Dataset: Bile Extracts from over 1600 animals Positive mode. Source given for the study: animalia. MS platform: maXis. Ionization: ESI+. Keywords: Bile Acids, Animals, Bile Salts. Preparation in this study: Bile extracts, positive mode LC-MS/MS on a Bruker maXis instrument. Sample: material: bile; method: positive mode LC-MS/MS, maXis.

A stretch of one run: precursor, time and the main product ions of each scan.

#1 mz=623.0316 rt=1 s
large (>40%): 477.990	540.007	623.032 | medium (10-40%): 331.954	393.970	413.979	415.972	455.987	475.995	541.012	558.018 | small (<10%): 289.945	351.959	457.981

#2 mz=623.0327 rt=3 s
large (>40%): 477.991	540.008	623.034 | medium (10-40%): 331.955	351.963	393.971	413.973	415.970	455.988	475.994	541.009	558.016 | small (<10%): 289.946	457.982

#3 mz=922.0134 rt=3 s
large (>40%): 922.021 | small (<10%): 789.953	789.998

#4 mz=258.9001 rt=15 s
large (>40%): 104.110	125.000	184.076 | medium (10-40%): 140.066	143.012	168.096	191.077	198.975 | small (<10%): 98.989	105.117	150.014	166.064	169.098	214.008

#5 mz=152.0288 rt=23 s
large (>40%): 110.035 | medium (10-40%): 128.044	136.016	150.071 | small (<10%): 98.032	107.048	108.028	110.009	111.040	134.994	135.029	135.087	149.104	150.044

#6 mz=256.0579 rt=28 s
large (>40%): 195.111 | medium (10-40%): 104.106	114.067	125.069	167.120	169.132	184.074	196.115	197.128 | small (<10%): 98.058	124.998	194.131	226.121	254.157

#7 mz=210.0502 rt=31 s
large (>40%): 127.044	135.051	135.084	137.110	139.090	145.061	150.098	153.071	154.029	162.063	163.091	163.123	165.107	166.091

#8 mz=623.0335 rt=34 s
large (>40%): 477.989	540.006	623.031 | medium (10-40%): 331.957	351.963	393.967	413.977	415.970	455.988	475.992	541.007	558.020 | small (<10%): 269.938	289.947

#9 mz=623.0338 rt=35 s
large (>40%): 540.007	623.028 | medium (10-40%): 331.958	393.970	413.976	415.969	455.991	475.994	477.990	541.005	558.016 | small (<10%): 289.945	351.960	395.969

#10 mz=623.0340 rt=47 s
large (>40%): 540.006	623.033 | medium (10-40%): 331.952	351.958	393.968	413.976	415.973	455.988	475.991	477.985	541.005	558.018 | small (<10%): 289.940	559.021

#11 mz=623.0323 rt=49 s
large (>40%): 540.005	623.034 | medium (10-40%): 331.953	393.970	413.977	415.972	455.984	475.995	477.988	558.016 | small (<10%): 329.957	351.964	457.978	541.013

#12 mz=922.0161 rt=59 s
large (>40%): 922.024 | small (<10%): 182.086	227.083	314.071	391.031	789.996

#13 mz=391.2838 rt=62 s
large (>40%): 149.024 | medium (10-40%): 120.081	150.030 | small (<10%): 102.050	149.057	166.086	167.034	195.110	196.114	212.092	254.154

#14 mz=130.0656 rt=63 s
large (>40%): 130.065 | medium (10-40%): 103.051 | small (<10%): 104.058	128.046

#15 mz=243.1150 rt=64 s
large (>40%): 243.111 | medium (10-40%): 142.037	184.043	184.100	197.125	197.161	241.142 | small (<10%): 130.067	141.100	149.141	179.123	182.088	199.072	202.068

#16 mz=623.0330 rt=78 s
large (>40%): 477.989	540.007	623.033 | medium (10-40%): 331.953	393.968	413.978	415.974	455.989	475.995	541.006	558.019 | small (<10%): 351.958	457.980	478.987

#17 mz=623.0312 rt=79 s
large (>40%): 477.992	540.005	623.032 | medium (10-40%): 331.956	351.956	393.973	413.977	415.972	455.988	475.995	541.006	558.017 | small (<10%): 289.943	457.984

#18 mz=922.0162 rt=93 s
large (>40%): 922.015 | small (<10%): 130.084	147.117	168.084	175.116	242.121	272.105	302.069	556.146	789.999

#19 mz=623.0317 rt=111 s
large (>40%): 477.990	540.006	623.033 | medium (10-40%): 331.953	393.970	413.976	415.975	455.985	475.995	541.012	558.014 | small (<10%): 287.949	289.941	351.964

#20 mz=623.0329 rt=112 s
large (>40%): 540.006	623.033 | medium (10-40%): 331.954	351.956	393.967	413.974	415.969	455.988	475.992	477.988	541.011	558.019 | small (<10%): 289.943	457.985

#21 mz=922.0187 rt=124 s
large (>40%): 922.019 | medium (10-40%): 175.122 | small (<10%): 133.086	185.109	273.156	566.980	581.219	677.955	678.974	789.973

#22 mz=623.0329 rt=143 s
large (>40%): 540.006	623.031 | medium (10-40%): 331.954	393.969	413.973	415.972	455.987	475.992	477.991	541.012	558.017 | small (<10%): 289.937	351.957	457.985

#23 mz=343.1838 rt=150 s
large (>40%): 130.051 | medium (10-40%): 172.086	327.078 | small (<10%): 131.054	152.053	166.085	169.108	184.091	194.083	225.110	233.033	236.112	279.119	341.178

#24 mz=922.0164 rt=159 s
large (>40%): 922.015 | medium (10-40%): 301.073 | small (<10%): 248.101	301.031	302.077	311.126	336.094	337.963	373.194	377.049	454.168	456.222	545.176	562.200

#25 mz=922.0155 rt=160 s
large (>40%): 922.019 | medium (10-40%): 301.071 | small (<10%): 227.082	242.108	281.129	305.170	309.078	309.185	358.077	420.064	421.137	431.227	463.995	471.103

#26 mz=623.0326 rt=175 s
large (>40%): 540.006	623.034 | medium (10-40%): 331.952	393.968	413.979	415.971	455.986	475.991	477.989	541.015	558.016 | small (<10%): 351.952	457.983	478.990

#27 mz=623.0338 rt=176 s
large (>40%): 477.990	540.007	623.031 | medium (10-40%): 331.952	351.955	393.968	413.980	415.970	455.983	475.992	541.008	558.019 | small (<10%): 289.940	291.938

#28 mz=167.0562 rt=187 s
large (>40%): 133.013	151.027 | medium (10-40%): 104.063	107.053	134.015	149.047	150.042	150.999	152.026	153.003	155.029	156.998	165.103	167.056

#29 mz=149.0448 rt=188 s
large (>40%): 104.048	105.069	119.072	130.065	133.013	135.003 | medium (10-40%): 118.059

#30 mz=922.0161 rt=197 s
large (>40%): 922.019 | small (<10%): 137.066	169.089	277.106	297.170	329.207	338.109	339.099	365.124	388.141	392.103	529.301	629.287	677.920

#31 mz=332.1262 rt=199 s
large (>40%): 176.081	219.136 | medium (10-40%): 177.085	196.139	204.113	218.126	220.139	300.098	332.126 | small (<10%): 113.100	176.034	182.129	255.115	301.099

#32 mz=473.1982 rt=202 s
large (>40%): 297.164 | medium (10-40%): 107.054	140.019	147.082	243.092	251.108	259.105	297.100	298.165	318.137 | small (<10%): 152.037	191.077	213.142	341.107

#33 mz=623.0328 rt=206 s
large (>40%): 477.991	540.004	623.031 | medium (10-40%): 331.953	393.970	413.974	415.971	455.988	475.993	541.007	558.015 | small (<10%): 289.944	351.959	457.982

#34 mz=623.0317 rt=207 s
large (>40%): 477.988	540.007	623.031 | medium (10-40%): 331.953	351.958	393.970	413.971	415.969	455.989	475.991	541.010	558.011 | small (<10%): 457.981	478.987

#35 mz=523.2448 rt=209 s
large (>40%): 380.222	398.234	505.237	523.246 | medium (10-40%): 175.110	177.053	329.192	329.215	362.212	381.215	399.229	487.231	506.243	507.230

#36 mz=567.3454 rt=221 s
large (>40%): 567.346 | medium (10-40%): 116.067	188.069	471.285	549.330	565.298 | small (<10%): 146.063	148.008	163.076	180.080	202.104	486.361	516.192	551.212

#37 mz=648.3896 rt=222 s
large (>40%): 116.071	133.097 | medium (10-40%): 115.088 | small (<10%): 117.075	134.100

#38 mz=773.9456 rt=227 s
large (>40%): 462.266	480.276 | medium (10-40%): 337.251	463.268	481.279	498.286	516.297 | small (<10%): 464.268	482.278	499.290	517.301

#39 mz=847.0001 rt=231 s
large (>40%): 147.113	175.117	464.284 | medium (10-40%): 148.116	465.285	480.274	481.283	482.285	498.279 | small (<10%): 130.084	196.098	332.190	462.266	662.399

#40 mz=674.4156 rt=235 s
large (>40%): 175.118 | medium (10-40%): 175.082	464.266 | small (<10%): 116.070	176.120	465.279

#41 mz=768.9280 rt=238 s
large (>40%): 464.280 | medium (10-40%): 465.283 | small (<10%): 339.266	466.282	482.291	502.229

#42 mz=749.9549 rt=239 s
large (>40%): 464.280 | medium (10-40%): 465.284	482.292 | small (<10%): 466.282

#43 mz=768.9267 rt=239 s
large (>40%): 464.281 | medium (10-40%): 465.283 | small (<10%): 339.268	466.282	482.292	502.228

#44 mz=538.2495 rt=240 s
large (>40%): 538.250 | medium (10-40%): 520.238 | small (<10%): 163.143	215.159	464.277	465.273	502.102	502.236	503.236	504.241	520.099	521.242	522.169	522.245

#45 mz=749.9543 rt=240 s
large (>40%): 464.281 | medium (10-40%): 465.284	482.293 | small (<10%): 466.281

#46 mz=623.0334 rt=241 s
large (>40%): 540.005	623.031 | medium (10-40%): 331.954	393.970	413.975	415.966	455.987	475.995	477.988	541.009	558.015 | small (<10%): 289.944	351.961	478.980

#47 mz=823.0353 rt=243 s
large (>40%): 146.165	464.281 | medium (10-40%): 147.113	465.284	482.293	645.460 | small (<10%): 147.167	466.279	483.294	646.456

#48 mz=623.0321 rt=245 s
large (>40%): 540.006	623.032 | medium (10-40%): 331.952	393.971	413.977	415.974	455.986	475.992	477.988	541.006	558.016 | small (<10%): 289.941	353.954	457.985

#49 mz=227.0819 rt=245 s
large (>40%): 167.063	185.069 | medium (10-40%): 140.050	154.052	186.071 | small (<10%): 168.063	194.119

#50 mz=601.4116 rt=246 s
large (>40%): 203.223	464.281 | medium (10-40%): 129.139	204.227	465.287 | small (<10%): 208.063	339.259

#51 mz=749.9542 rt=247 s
large (>40%): 464.281 | medium (10-40%): 465.284	482.291 | small (<10%): 466.283

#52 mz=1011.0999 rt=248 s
large (>40%): 464.281	482.293	522.286 | medium (10-40%): 465.284	466.279	483.297	500.300	523.289 | small (<10%): 480.276	501.304	504.278	524.289	999.607	1000.601

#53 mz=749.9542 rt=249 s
large (>40%): 464.281 | medium (10-40%): 465.284	482.292 | small (<10%): 466.283

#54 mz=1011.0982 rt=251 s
large (>40%): 464.280	482.292	522.286 | medium (10-40%): 465.284	483.296	500.303	523.288 | small (<10%): 466.280	480.275	501.308	504.269	524.280	999.602	1000.607

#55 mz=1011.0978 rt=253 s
large (>40%): 464.281	482.291	522.285 | medium (10-40%): 465.285	466.279	483.297	500.305	523.290	999.605 | small (<10%): 484.296	501.308	504.277	524.285	1000.618

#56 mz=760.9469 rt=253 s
large (>40%): 464.281	522.282 | medium (10-40%): 465.285	482.293	486.264	504.272	523.286 | small (<10%): 466.283	483.295	487.269	505.278

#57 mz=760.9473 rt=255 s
large (>40%): 464.282	522.281 | medium (10-40%): 465.285	482.292	486.263	504.275	523.288 | small (<10%): 466.283	487.271	505.276	524.292

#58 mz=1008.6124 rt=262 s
large (>40%): 464.281	482.293	522.285 | medium (10-40%): 465.286	466.281	483.294	500.303	523.289	999.602 | small (<10%): 467.284	484.293	501.306	504.273	1000.609

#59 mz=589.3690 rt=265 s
large (>40%): 589.365 | medium (10-40%): 175.117	464.295	464.349	465.355	466.345 | small (<10%): 201.169	339.253	463.355	465.279	466.285	494.364	512.374	587.350

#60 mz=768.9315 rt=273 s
large (>40%): 464.282 | medium (10-40%): 465.284	466.281	482.293	522.285 | small (<10%): 464.189	486.261	502.226	504.272	505.278	523.290

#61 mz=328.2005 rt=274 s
large (>40%): 296.172 | medium (10-40%): 117.070	147.080	194.129	253.123	297.176	328.203 | small (<10%): 115.056	153.091	196.143	240.110	254.130	268.180

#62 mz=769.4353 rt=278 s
large (>40%): 464.281 | medium (10-40%): 465.284	466.283	482.294	504.267	522.284	523.288 | small (<10%): 399.323	417.339	483.293	486.263	500.308	505.273

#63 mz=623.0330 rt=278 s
large (>40%): 477.991	540.006	623.031 | medium (10-40%): 331.952	393.972	413.978	415.974	455.985	475.995	541.006	558.017 | small (<10%): 289.943	351.960	457.984

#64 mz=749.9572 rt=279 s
large (>40%): 464.282 | medium (10-40%): 465.284	482.291 | small (<10%): 466.282

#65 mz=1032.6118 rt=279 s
large (>40%): 464.281 | medium (10-40%): 417.335	465.284	482.289	500.305	522.286 | small (<10%): 399.324	464.169	466.285	483.296

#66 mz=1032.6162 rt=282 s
large (>40%): 464.282 | medium (10-40%): 417.336	465.286	466.284	482.292	500.300 | small (<10%): 399.322	480.278	483.297	522.288

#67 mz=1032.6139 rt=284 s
large (>40%): 464.281 | medium (10-40%): 465.284	482.291	500.302 | small (<10%): 399.323	417.334	418.338	466.282	483.294	501.307

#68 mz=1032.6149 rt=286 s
large (>40%): 464.281 | medium (10-40%): 399.323	417.337	465.286	482.291	500.302 | small (<10%): 418.336	466.285	483.296	497.287	501.307

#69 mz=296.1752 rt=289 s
large (>40%): 238.097	253.120	296.175 | medium (10-40%): 110.098	239.102	240.112	254.125 | small (<10%): 149.021	171.092	226.131	229.054	241.107	255.134	257.054

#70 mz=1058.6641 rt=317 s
large (>40%): 506.329 | medium (10-40%): 441.332	507.332	508.331	524.338 | small (<10%): 383.330	436.377	442.334	459.342	481.299	504.316	525.341	534.347	542.349

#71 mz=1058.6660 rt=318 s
large (>40%): 506.329 | medium (10-40%): 383.328	441.331	442.337	507.331	524.338 | small (<10%): 384.332	401.339	436.377	459.342	481.297	504.308	508.332

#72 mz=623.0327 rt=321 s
large (>40%): 540.005	623.030 | medium (10-40%): 331.955	393.967	413.976	415.970	455.988	475.996	477.990	558.017 | small (<10%): 289.947	351.960	395.968	541.011

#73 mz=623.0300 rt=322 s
large (>40%): 540.005	623.031 | medium (10-40%): 289.941	331.953	351.958	393.969	413.977	415.972	455.988	475.993	477.990	558.018	620.441	621.440

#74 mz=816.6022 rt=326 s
large (>40%): 282.277 | medium (10-40%): 283.282	300.289 | small (<10%): 383.326	441.332

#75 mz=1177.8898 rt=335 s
large (>40%): 357.277 | medium (10-40%): 358.280	375.288

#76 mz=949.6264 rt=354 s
large (>40%): 496.338 | medium (10-40%): 104.107	184.073	497.341 | small (<10%): 478.327	498.348

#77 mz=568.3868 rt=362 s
large (>40%): 184.073 | medium (10-40%): 104.107	133.086	177.112	509.266 | small (<10%): 147.080	175.096	185.076	191.105	221.141	273.217	283.173	327.196	371.218

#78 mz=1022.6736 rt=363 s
large (>40%): 522.353 | medium (10-40%): 104.107	184.074	465.300	523.359 | small (<10%): 466.302	504.344	505.293	524.361

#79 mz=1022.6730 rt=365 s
large (>40%): 522.352 | medium (10-40%): 184.073	339.288	465.298	466.300	505.293	523.357	524.296 | small (<10%): 104.107	407.328	425.333	496.338	506.290	524.360

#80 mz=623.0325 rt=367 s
large (>40%): 477.987	540.005	623.032 | medium (10-40%): 184.073	289.943	331.949	393.969	413.976	415.970	455.985	475.997	541.005	558.020 | small (<10%): 351.958

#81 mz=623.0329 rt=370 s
large (>40%): 477.988	540.004	623.033 | medium (10-40%): 331.953	393.970	413.978	415.973	455.989	475.992	541.014	558.021 | small (<10%): 233.191	287.953	478.982

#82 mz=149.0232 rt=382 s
large (>40%): 121.030	149.025 | medium (10-40%): 111.047 | small (<10%): 122.036

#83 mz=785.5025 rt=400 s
large (>40%): 785.503 | small (<10%): 133.086	177.110	184.073	261.221	262.221	305.247	306.249

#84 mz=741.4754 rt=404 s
large (>40%): 741.475 | small (<10%): 261.219	306.251

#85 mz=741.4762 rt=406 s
large (>40%): 741.476 | small (<10%): 184.076	261.223	262.226	305.246	306.248

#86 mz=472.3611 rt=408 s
large (>40%): 121.065	165.089	261.219 | medium (10-40%): 133.086	147.079	149.092	177.115	209.116	262.225	305.244	315.178 | small (<10%): 210.122	271.143	316.179

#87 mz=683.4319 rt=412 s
large (>40%): 683.431 | small (<10%): 133.089	184.073	185.069	292.239	301.142	302.146	303.191	329.175	377.267	401.258	402.266	403.277	681.415

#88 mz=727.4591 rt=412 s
large (>40%): 727.459 | medium (10-40%): 377.266 | small (<10%): 133.083	177.115	184.075	375.200	378.263	401.267	724.409	725.453

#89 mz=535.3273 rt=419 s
large (>40%): 535.325 | small (<10%): 155.036	184.067	195.002	243.125	271.112	297.142	311.181	339.279	341.307	395.352	396.351	449.181	533.352

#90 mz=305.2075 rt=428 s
large (>40%): 305.207 | small (<10%): 95.087	99.077	120.081	177.170	303.212

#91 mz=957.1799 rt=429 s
large (>40%): 489.083	491.081 | medium (10-40%): 299.123	490.089	492.083 | small (<10%): 245.014	247.009	493.079
